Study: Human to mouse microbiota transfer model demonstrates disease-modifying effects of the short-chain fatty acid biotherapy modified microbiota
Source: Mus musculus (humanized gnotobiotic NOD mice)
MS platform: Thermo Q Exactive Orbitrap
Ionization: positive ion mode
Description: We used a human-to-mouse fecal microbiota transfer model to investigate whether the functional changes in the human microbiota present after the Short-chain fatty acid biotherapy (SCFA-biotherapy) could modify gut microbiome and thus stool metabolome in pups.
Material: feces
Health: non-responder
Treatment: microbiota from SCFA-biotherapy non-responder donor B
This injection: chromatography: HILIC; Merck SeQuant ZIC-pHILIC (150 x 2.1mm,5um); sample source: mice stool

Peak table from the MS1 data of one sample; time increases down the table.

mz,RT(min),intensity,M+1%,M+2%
279.1455,21.66,1.2e6,-,-
167.1184,21.69,1.6e6,-,-
423.1984,21.71,4.3e6,23,-
130.0866,21.71,4.2e6,-,-
264.1447,21.71,1.4e6,-,-
97.9915,21.72,4.7e6,-,-
211.1447,21.72,2.9e6,15,-
144.1023,21.72,1.7e6,-,-
256.1295,21.74,2.3e6,-,-
181.1341,21.76,4.5e6,12,-
270.1339,21.76,1.8e6,-,-
260.1497,21.77,3.5e6,-,-
117.1025,21.77,2.2e6,-,-
354.1820,21.77,2.2e6,-,-
254.1504,21.77,2.1e6,16,-
146.1656,21.77,1.5e6,-,-
222.1343,21.77,1.2e6,-,-
126.0553,21.77,1.2e6,-,-
175.1447,21.77,1.2e6,-,-
332.1710,21.79,1.3e6,-,-
152.0922,21.80,2.1e6,-,-
216.1350,21.82,1.7e6,-,-
194.1031,21.85,2.5e6,-,-
214.1083,21.85,1.8e6,-,-
318.1549,21.85,1.8e6,-,-
432.1500,21.85,1.3e6,-,-
445.1828,21.85,1.2e6,-,-
234.1343,21.87,6.2e6,-,-
260.1715,21.87,1.6e6,-,-
453.1353,21.88,2.6e6,-,-
345.1470,21.96,3.9e6,21,-
327.1366,21.99,2.5e6,-,-
135.0920,21.99,1.5e6,-,-
319.1112,22.01,2.3e6,-,-
162.9296,22.01,1.1e6,-,-
189.1352,22.03,3.3e6,-,-
319.2131,22.03,2.0e6,-,-
319.1194,22.03,1.8e6,-,-
319.0995,22.03,1.4e6,-,-
220.1384,22.03,1.3e6,-,-
422.1284,22.06,2.3e6,-,-
323.1448,22.06,1.2e6,-,-
424.1273,22.07,2.0e6,-,-
303.0819,22.07,1.6e6,15,-
379.1718,22.09,3.6e6,-,-
409.1823,22.09,1.2e6,-,-
271.1291,22.11,1.9e6,-,-
215.1508,22.11,1.2e6,-,-
439.1932,22.12,5.2e6,23,6
275.1720,22.17,3.9e6,14,-
169.0956,22.18,3.6e6,-,-
191.1033,22.20,2.0e6,-,-
129.1026,22.23,2.0e6,-,-
358.2009,22.23,1.8e6,13,-
247.1295,22.25,2.8e6,12,-
155.1275,22.25,2.1e6,-,-
241.1189,22.34,1.9e6,-,-
201.1241,22.34,1.7e6,-,-
304.1505,22.36,2.3e6,-,-
348.1658,22.42,1.3e6,-,-
379.1797,22.44,3.1e6,-,-
204.1349,22.52,1.2e6,12,-
103.0868,22.54,1.2e6,7,-
165.1028,22.87,2.6e6,12,-
215.1033,22.87,1.7e6,10,-
292.1510,23.09,4.9e6,-,-
235.1084,23.10,2.3e6,-,-
146.1292,23.10,1.7e6,-,-
256.1774,23.31,2.1e6,-,-
176.1163,23.42,2.1e6,-,-
219.1091,23.46,1.6e6,-,-
386.2073,23.49,1.6e6,16,-
175.1354,23.50,1.4e6,-,-
175.1069,23.50,1.3e6,-,-
97.9915,23.55,4.7e6,-,-
232.1297,23.63,1.4e6,-,-
255.0981,23.92,5.2e6,-,-
123.0556,23.94,2.5e6,7,-
98.0603,23.97,2.4e6,-,-
258.1567,24.08,2.2e6,-,-
218.1142,24.13,5.4e6,9,-
310.1613,24.41,1.5e6,-,-
228.1462,24.68,2.6e6,9,-
202.1194,24.68,1.9e6,10,-
161.0920,25.34,1.6e6,6,-
244.1410,25.67,2.8e6,-,-
137.0713,25.67,2.3e6,-,-
97.9915,26.92,4.2e6,-,-
214.1304,26.96,2.0e6,9,-
234.0777,27.07,3.8e6,10,-
317.1728,27.08,2.9e6,18,-
165.0552,27.12,2.6e6,11,-
183.0658,27.12,2.4e6,9,-
221.1178,27.12,1.6e6,12,-
277.1804,27.12,1.4e6,19,-
294.2068,27.12,1.4e6,21,-
312.2175,27.12,1.3e6,18,-
161.0971,27.13,2.1e6,13,-
196.9551,27.13,1.8e6,-,-
296.2227,27.13,1.4e6,21,-
104.0708,27.15,1.2e6,-,-
102.0915,27.16,2.1e6,-,-
309.1663,27.16,1.4e6,15,-
171.1133,27.18,2.9e6,9,-
349.2652,27.26,1.3e6,11,-
194.1183,27.30,2.4e6,-,-
199.1699,27.36,1.2e6,-,-
279.1594,27.43,3.2e6,20,-
177.0552,27.43,2.9e6,-,-
240.1321,27.43,1.7e6,-,-
150.1129,27.43,1.1e6,-,-
343.1544,27.44,2.5e6,-,-
114.0915,27.44,1.7e6,-,-
209.1654,27.44,1.6e6,-,-
253.1918,27.44,1.2e6,-,-
228.1962,27.46,4.5e6,13,-
278.2133,27.46,3.4e6,21,-
144.1386,27.46,3.2e6,-,-
207.1596,27.46,1.1e6,-,-
158.1544,27.47,4.7e6,-,-
400.2447,27.47,4.4e6,-,-
497.3384,27.47,4.0e6,36,-
475.3258,27.47,2.3e6,36,-
217.1077,27.47,2.2e6,-,-
340.1927,27.47,1.8e6,43,-
238.1809,27.47,1.6e6,-,-
234.1856,27.47,1.6e6,-,-
393.3126,27.47,1.4e6,-,-
462.3510,27.47,1.3e6,-,-
340.3405,27.47,1.2e6,-,-
453.2918,27.47,1.1e6,-,-
149.0237,27.49,4.5e6,10,-
383.2177,27.49,2.9e6,21,-
360.1815,27.49,2.4e6,23,-
172.1701,27.49,2.2e6,-,-
220.1337,27.49,1.8e6,-,-
453.2784,27.49,1.6e6,-,-
223.0971,27.50,3.2e6,-,-
472.3778,27.52,2.0e6,-,-
192.1389,27.52,1.3e6,-,-
256.1549,27.52,1.2e6,-,-
697.5415,27.53,3.8e6,24,-
222.1494,27.53,3.7e6,-,-
172.1336,27.53,2.5e6,-,-
238.1445,27.53,1.5e6,-,-
123.0556,27.55,1.3e6,-,-
155.1183,27.55,1.2e6,-,-
272.2591,27.56,1.1e6,-,-
85.0640,27.59,1.2e6,-,-
340.2167,27.63,2.5e6,-,-
277.2301,27.64,1.9e6,-,-
225.1966,27.66,2.9e6,-,-
331.2546,27.67,2.7e6,51,-
701.4947,27.72,2.6e6,-,-
340.3032,27.72,2.4e6,44,-
340.2264,27.72,2.1e6,-,-
351.7518,27.73,1.9e6,-,-
180.1025,27.73,1.2e6,-,-
340.1798,27.76,1.5e6,-,-
342.2660,27.82,1.4e6,-,-
198.0049,27.82,1.1e6,-,-
276.7285,27.90,5.4e6,-,-
340.1936,27.92,1.4e6,-,-
340.3285,27.98,2.3e6,41,-
351.2508,28.01,4.2e6,14,-
227.6776,28.01,2.6e6,-,-
340.8048,28.01,1.1e6,-,-
340.2037,28.03,1.4e6,-,-
702.4963,28.03,1.2e6,-,-
340.1801,28.04,1.4e6,-,-
340.1902,28.21,1.6e6,43,-
340.3162,28.21,1.4e6,47,-
340.2942,28.23,1.4e6,-,-
112.0872,28.43,1.6e6,-,-
151.0329,29.27,1.6e6,9,5
